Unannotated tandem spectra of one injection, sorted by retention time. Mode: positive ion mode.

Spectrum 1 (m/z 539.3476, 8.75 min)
539.3483:100 311.2921:14 312.3010:6 284.2946:4 355.0700:3 282.2776:2 283.2612:2 256.2618:2 537.2455:2 102.0909:1

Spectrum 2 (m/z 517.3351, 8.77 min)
517.3336:100 311.2930:15 312.2938:5

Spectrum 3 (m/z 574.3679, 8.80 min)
574.3668:100 337.3085:5 173.0786:3 338.3115:3 572.0345:3 89.0589:2 571.3675:2

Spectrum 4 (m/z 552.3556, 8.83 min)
552.3552:100 550.6252:19 337.3119:7 338.3162:5 97.1010:4 184.8858:4 355.0688:3

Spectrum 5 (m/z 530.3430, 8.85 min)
530.3428:100 184.8877:10 337.3064:6 89.0585:4 80.9500:3

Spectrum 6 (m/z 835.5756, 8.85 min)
835.5763:100 833.5604:3 312.2991:1 311.2915:1

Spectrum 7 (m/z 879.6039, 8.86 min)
879.6027:100 133.0853:5 307.2612:3 311.2983:3

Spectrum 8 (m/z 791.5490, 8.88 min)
791.5494:100 789.5342:3

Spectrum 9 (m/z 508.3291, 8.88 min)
508.3271:100 283.2632:40 256.2612:24 82.9459:19 228.2310:19 184.8872:18

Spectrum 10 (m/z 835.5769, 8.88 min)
835.5790:100 833.5426:3 354.0781:3

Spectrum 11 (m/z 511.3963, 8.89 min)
511.3968:100 283.2628:19 256.2626:14 508.3312:9 508.8266:7 102.0897:4 284.2861:3

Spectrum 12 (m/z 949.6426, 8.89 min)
949.6431:100 337.3049:2 338.3148:2 284.8099:1

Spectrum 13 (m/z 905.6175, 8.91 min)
905.6181:100 337.3120:1 747.5221:1 338.3130:1 903.6055:1

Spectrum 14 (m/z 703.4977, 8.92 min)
703.4966:100

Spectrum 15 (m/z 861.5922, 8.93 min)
861.5917:100 338.3162:2 133.0861:1 703.4958:1 337.3110:1 307.2655:1 140.0715:1

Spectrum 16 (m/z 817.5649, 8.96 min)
817.5651:100 338.3019:1 633.1561:1

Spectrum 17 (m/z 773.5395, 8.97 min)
773.5391:100 633.1510:1 771.5203:1 337.3073:1

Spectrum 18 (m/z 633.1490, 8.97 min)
633.1505:100 357.0684:9 355.0695:5 223.0631:5 356.0695:4 283.0492:3 286.0143:3 358.0666:3 287.0035:3 285.0160:2 301.0613:2 73.0470:2 281.0529:2 299.0651:2 224.0679:2 266.9997:2 225.0459:2 300.0619:1 311.2945:1 360.0307:1 359.0667:1 373.1064:1 361.0276:1 343.0120:1 372.1015:1 431.0807:1 226.0680:1 433.0893:1 282.0466:1 268.9963:1 151.0455:1 630.4244:1 269.9946:1 199.0213:1

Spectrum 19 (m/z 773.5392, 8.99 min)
773.5394:100 227.1998:3

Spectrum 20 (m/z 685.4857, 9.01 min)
685.4874:100 284.8171:1 82.9469:1 80.9514:1 307.2643:1

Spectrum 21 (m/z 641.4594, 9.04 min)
641.4603:100 311.2943:2 626.6328:2 283.2625:2

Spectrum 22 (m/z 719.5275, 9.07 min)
719.5280:100 184.8869:1 284.8146:1

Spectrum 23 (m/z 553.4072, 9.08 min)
553.4070:100 550.6288:39 551.6323:13 242.8469:5 551.3985:4

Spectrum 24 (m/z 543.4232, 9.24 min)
543.4218:100 540.5373:15 311.2963:11 256.2608:10 283.2644:9 284.2979:5 541.5369:5 184.8897:3 541.3973:3 528.4774:2

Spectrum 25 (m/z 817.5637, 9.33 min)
817.5647:100 284.8126:5 190.9003:5 184.8850:3 342.7746:2

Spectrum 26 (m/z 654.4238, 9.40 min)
654.4212:100 227.2016:14 284.8137:5 184.8894:4 399.2395:3 203.0330:3

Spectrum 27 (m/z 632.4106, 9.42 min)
632.4092:100 227.1998:13 228.2063:4 612.0581:1

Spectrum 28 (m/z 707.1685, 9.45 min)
707.1700:100 357.0692:6 355.0703:4 223.0627:3 356.0702:3 343.0136:3 359.0274:3 266.9994:2 361.0284:2 224.0622:2 301.0601:2 610.4017:2 285.0100:2 225.0444:1 299.0673:1 431.0959:1 359.0683:1 307.2626:1 358.0690:1 282.0477:1 284.8158:1 430.0912:1 281.0495:1 283.0484:1 149.0464:1 374.0976:1 704.4294:1 286.0123:1 300.0688:1 352.7965:1 140.0700:1 341.0144:1 371.1588:1

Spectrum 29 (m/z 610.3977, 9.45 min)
610.3964:100 227.2001:10 228.2029:2 184.8867:1 355.0755:1 284.8101:1 283.2577:1

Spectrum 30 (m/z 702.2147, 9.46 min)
355.0703:100 223.0625:47 359.0288:42 299.0605:40 281.0510:39 356.0684:38 341.0156:28 357.0719:23 225.0387:22 149.0433:21 429.0854:21 285.0125:20 372.1006:18 282.0502:16 266.9960:14 371.0970:13 284.8148:13 430.0872:13 73.0465:12 224.0665:12 360.0292:12 287.0072:11 361.0322:11 297.0860:10 342.0187:9 286.0128:9 373.0935:8 184.8875:8 147.0669:8 445.1245:7 446.7235:7 300.0570:7

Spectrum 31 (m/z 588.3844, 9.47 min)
588.3846:100 227.1996:19 228.2026:4 558.0199:3 184.8875:1 586.0532:1 475.9945:1 393.9664:1 284.8132:1 89.0610:1 586.4009:1

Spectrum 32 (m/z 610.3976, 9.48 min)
610.3979:100 227.2013:18 355.0666:7 80.9488:5 228.2018:4 267.0051:4 283.2657:3

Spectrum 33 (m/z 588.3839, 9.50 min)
588.3838:100 227.2003:9 558.0137:4 586.0505:2 184.8850:2 228.2035:2 82.9457:1 95.0847:1 475.9969:1 310.3156:1 217.1029:1

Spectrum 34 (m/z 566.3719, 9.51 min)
566.3704:100 227.1993:16 228.2009:2 284.2947:2 311.2957:1 282.2802:1 310.3122:1 312.3325:1 184.8892:1 133.0846:1 284.8139:1

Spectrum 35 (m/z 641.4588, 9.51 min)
641.4608:100 284.8128:11 80.9477:3 339.3362:3 190.9037:2

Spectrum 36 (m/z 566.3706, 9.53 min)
566.3710:100 227.2006:7 228.2036:1 284.2947:1 311.2913:1 285.2950:1 282.2785:1

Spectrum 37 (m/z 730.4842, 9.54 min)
730.4818:100 581.3612:23 307.2641:9 581.8624:9 582.3623:9 686.4388:7 89.0591:4

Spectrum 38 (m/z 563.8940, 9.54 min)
227.2000:100 282.2775:44 310.3104:43 228.2022:34 140.0674:28 561.4030:25 242.8432:25 283.2798:20

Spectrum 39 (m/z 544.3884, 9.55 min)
227.2015:100 541.5366:18 80.9490:17 210.1819:15 311.2926:14 256.2631:14 228.2059:14 184.8882:12 257.2601:11

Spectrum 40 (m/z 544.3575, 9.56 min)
544.3579:100 227.1985:5 541.5402:1 184.8874:1 494.0086:1 333.1835:1 542.5284:1 256.2661:1

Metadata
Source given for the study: Marine Sediment
Instrument: impact
Material: marine reef sediment
Method: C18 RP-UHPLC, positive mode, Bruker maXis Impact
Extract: 50% methanol
Dataset: SEED Sediment Samples Dec 2018
Keywords: Marine Sediment, Reef, Soil
MassIVE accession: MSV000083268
